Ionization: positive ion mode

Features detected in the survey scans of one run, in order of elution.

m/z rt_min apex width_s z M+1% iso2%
165.990 8.97 8.1e0 5 - - -
154.992 8.98 2.1e1 5 - - -
114.011 8.98 3.0e0 3 - - -
101.070 8.99 7.1e0 12 - - -
129.961 9.00 6.1e0 4 - - -
100.956 9.01 4.1e0 4 - - -
440.086 9.01 4.1e0 3 - - -
148.972 9.01 2.0e0 7 - - -
267.126 9.01 3.3e1 11 - - -
281.104 9.01 1.8e1 5 - - -
140.993 9.01 1.3e1 3 - - -
106.067 9.01 4.1e0 3 - - -
115.968 9.02 2.2e1 4 - - -
184.991 9.02 1.5e1 5 - - -
491.090 9.02 5.1e0 4 - - -
466.223 9.03 3.7e1 10 - - -
486.090 9.03 2.8e1 5 - - -
111.519 9.03 1.7e1 13 - - -
147.060 9.03 7.1e0 4 - - -
154.989 9.04 2.2e1 5 - - -
241.887 9.04 2.2e1 7 - - -
282.225 9.04 5.1e0 3 - - -
101.514 9.05 6.9e0 2 - - -
536.334 9.05 5.1e0 3 - - -
127.040 9.05 5.1e0 6 - - -
178.986 9.05 4.1e0 4 - - -
489.119 9.06 1.3e1 3 - - -
199.988 9.06 9.1e0 2 - - -
400.224 9.06 4.8e0 3 - - -
130.007 9.07 1.0e1 3 - - -
110.526 9.07 7.1e0 3 - - -
404.216 9.08 3.4e1 10 - - -
153.977 9.08 8.1e0 5 - - -
101.006 9.08 4.1e0 8 - - -
171.992 9.09 1.1e1 3 - - -
121.063 9.11 3.2e1 4 - - -
169.979 9.11 2.2e1 5 - - -
143.962 9.12 2.2e1 7 - - -
154.983 9.13 2.3e1 3 - - -
100.012 9.13 8.1e0 21 - - -
